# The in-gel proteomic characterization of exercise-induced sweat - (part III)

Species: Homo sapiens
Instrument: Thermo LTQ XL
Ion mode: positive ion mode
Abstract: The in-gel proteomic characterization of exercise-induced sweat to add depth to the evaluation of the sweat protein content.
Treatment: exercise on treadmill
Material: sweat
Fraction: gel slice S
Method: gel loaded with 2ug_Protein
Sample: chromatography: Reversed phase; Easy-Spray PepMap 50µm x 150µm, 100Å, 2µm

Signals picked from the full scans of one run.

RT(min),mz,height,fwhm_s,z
11.77,550.959,1.6e4,116,1
12.03,424.895,2.1e5,288,1
12.03,441.922,7.1e4,265,-
12.03,555.914,4.7e4,237,1
12.03,440.868,2.6e4,373,-
12.03,436.966,2.0e4,387,-
12.03,436.889,1.5e4,122,-
12.03,587.849,1.5e4,317,-
12.15,598.867,5.2e4,105,-
12.15,464.887,2.4e4,127,-
12.15,462.892,2.1e4,128,-
12.15,571.877,2.1e4,172,-
12.28,566.886,8.9e4,202,-
12.28,572.863,5.9e4,195,-
12.28,454.899,3.4e4,457,-
12.28,442.906,3.1e4,250,-
12.28,544.892,3.0e4,202,-
12.28,600.861,2.1e4,142,-
12.28,564.891,1.8e4,173,-
12.28,975.833,1.5e4,82,-
12.40,560.869,2.5e5,216,1
12.40,702.861,5.7e4,165,-
12.40,554.852,4.0e4,216,-
12.40,706.799,2.1e4,264,-
12.40,578.880,1.9e4,142,-
12.40,408.918,1.9e4,242,-
12.40,713.871,1.8e4,179,-
12.40,980.785,1.6e4,120,-
12.53,430.912,1.7e5,221,-
12.53,708.838,5.1e4,187,1
12.53,660.873,3.9e4,150,-
12.53,978.750,2.9e4,150,-
12.53,796.848,2.5e4,127,-
12.53,984.767,1.9e4,135,-
12.53,852.809,1.7e4,112,-
12.53,1228.708,1.6e4,105,-
12.53,586.873,1.6e4,120,-
12.53,580.862,1.5e4,142,-
12.53,1114.724,1.5e4,127,-
12.66,696.844,1.8e5,172,1
12.66,826.801,8.9e4,150,1
12.66,690.827,8.5e4,165,-
12.66,712.817,3.7e4,194,-
12.66,734.842,2.5e4,127,1
12.66,446.886,2.5e4,194,-
12.66,680.866,2.5e4,157,-
12.66,814.816,2.3e4,142,-
12.66,842.775,2.3e4,172,-
12.66,556.886,2.2e4,219,-
12.66,577.897,1.8e4,105,-
12.66,718.832,1.8e4,172,-
12.66,946.797,1.7e4,127,1
12.66,870.815,1.5e4,97,-
12.66,828.833,1.5e4,157,-
12.78,832.818,1.1e5,150,1
12.78,962.776,7.3e4,142,1
12.78,482.853,3.3e4,271,-
12.78,816.840,2.2e4,142,-
12.78,1020.735,2.1e4,74,-
12.78,716.835,1.9e4,127,-
12.91,968.793,6.0e4,127,1
12.91,1098.751,4.0e4,120,1
12.91,1092.734,2.1e4,127,-
12.91,844.811,1.5e4,112,-
12.91,717.804,1.5e4,226,-
13.03,576.842,5.3e4,213,1
13.03,618.828,3.6e4,193,-
13.03,1104.768,3.2e4,90,1
13.03,754.803,2.8e4,157,-
13.03,838.836,2.3e4,157,1
13.03,1234.725,2.1e4,112,1
13.15,848.792,2.7e4,142,-
13.15,748.785,2.2e4,127,-
13.15,612.811,2.1e4,204,-
13.15,582.858,2.0e4,194,-
13.15,645.847,1.9e4,190,-
13.15,692.859,1.5e4,90,-
13.15,853.779,1.4e4,142,-
13.27,884.760,2.2e4,120,-
13.27,674.849,1.9e4,165,-
13.27,974.804,1.7e4,135,-
13.27,890.778,1.6e4,142,-
13.40,394.903,1.6e4,278,-
13.65,373.898,1.5e4,323,-
13.90,509.872,2.1e4,263,-
13.90,724.809,1.7e4,194,-
14.14,376.898,1.4e4,271,-
15.42,725.392,1.5e4,107,1
16.54,673.285,2.1e4,146,-
16.54,604.266,2.0e4,127,-
16.91,560.302,4.5e4,132,1
16.91,559.292,3.0e4,154,-
17.04,515.328,1.4e5,192,1
17.04,537.310,9.2e4,161,1
17.04,582.284,3.3e4,139,-
17.16,667.268,2.4e4,147,1
17.54,601.365,5.2e4,292,1
17.54,623.347,3.6e4,170,-
17.54,645.329,2.0e4,162,-
17.99,531.348,2.4e4,121,1
18.11,553.330,1.4e4,75,1
18.36,698.368,7.5e4,91,1
18.49,676.386,1.7e5,175,1
18.49,720.350,3.4e4,68,1
18.49,714.332,2.5e4,75,1
21.29,523.284,6.5e4,39,2
21.29,758.413,5.9e4,47,1
21.29,932.478,3.7e4,47,1
21.29,661.361,3.4e4,39,1
21.29,379.711,2.5e4,47,-
21.29,845.446,2.4e4,47,1
21.29,590.324,2.1e4,39,1
21.29,534.275,2.0e4,39,2
21.29,1045.562,1.6e4,39,1
23.76,672.402,3.2e5,109,1
23.76,472.286,2.5e5,85,1
23.76,842.507,2.0e5,62,1
23.76,571.354,1.7e5,78,1
23.76,421.757,1.1e5,70,2
23.76,385.255,3.3e4,93,-
23.76,864.489,2.9e4,62,1
23.76,412.752,2.6e4,78,2
23.76,725.429,2.4e4,394,-
23.89,802.428,4.1e4,47,1
24.02,428.765,6.9e4,62,2
24.15,558.289,2.4e5,62,2
24.15,782.439,1.4e5,62,1
24.15,685.386,8.7e4,70,1
24.15,391.723,7.0e4,62,2
24.15,853.476,4.0e4,62,1
24.15,968.503,3.4e4,62,1
24.15,427.241,2.2e4,70,2
24.15,1115.571,1.5e4,55,1
24.15,395.192,1.5e4,85,-
24.54,743.439,4.6e5,402,1
24.54,435.773,9.5e4,93,2
26.09,688.385,1.4e4,70,1
26.48,1090.474,1.6e4,31,-
28.03,359.192,2.1e4,418,1
28.15,801.339,1.7e4,53,-
28.15,801.539,1.5e4,39,-
28.79,730.384,7.0e5,77,2
28.79,487.258,5.6e5,69,3
28.79,485.270,1.8e5,77,1
28.79,519.276,1.7e5,69,1
28.79,828.408,1.1e5,69,1
28.79,414.233,1.1e5,77,1
28.79,584.338,9.0e4,92,1
28.79,673.842,8.3e4,45,2
28.79,741.374,6.0e4,69,2
28.79,372.187,5.5e4,53,1
28.79,443.260,4.5e4,69,1
28.79,414.707,3.8e4,54,2
28.79,481.254,3.8e4,23,3
28.79,715.324,3.7e4,61,1
28.79,457.275,3.5e4,53,1
28.79,501.265,3.3e4,30,1
28.79,713.381,3.0e4,38,1
28.79,752.365,2.9e4,61,-
28.79,556.343,2.7e4,53,1
28.79,749.357,2.7e4,92,2
28.79,357.194,1.9e4,69,2
28.79,600.297,1.7e4,53,1
28.79,757.343,1.7e4,69,2
28.79,368.228,1.5e4,185,1
28.79,664.837,1.5e4,30,-
28.79,396.223,1.4e4,69,-
28.92,742.358,1.8e4,69,2
29.05,853.476,2.8e4,177,-
29.56,1115.571,1.5e4,169,-
29.69,564.359,1.0e5,39,2
29.69,670.387,1.8e4,39,1
29.69,769.455,1.5e4,39,-
29.94,487.202,3.8e4,77,-
29.94,427.181,2.2e4,85,-
30.07,876.429,6.4e5,92,1
30.07,747.386,3.1e5,84,1
30.07,1161.561,2.8e5,84,1
30.07,975.497,2.0e5,92,1
30.07,390.234,1.4e5,85,1
30.07,632.359,8.8e4,92,1
30.07,358.160,6.5e4,100,1
30.07,858.418,5.0e4,108,1
30.07,415.181,4.9e4,92,-
30.07,556.223,3.3e4,61,-
30.07,530.207,3.0e4,62,-
30.07,574.234,2.3e4,69,-
30.07,655.291,1.9e4,116,-
30.07,445.191,1.6e4,77,-
30.20,760.566,1.9e4,23,-
30.59,1006.518,2.4e4,78,1
30.84,737.392,2.2e4,31,2
31.49,595.298,1.9e4,40,2
31.63,702.833,6.4e4,32,2
31.63,702.582,4.0e4,24,2
31.63,562.467,3.1e4,48,-
31.63,562.668,2.5e4,48,-
31.76,562.267,1.9e4,32,-
31.89,666.820,1.6e4,40,2
32.02,913.903,3.6e4,47,2
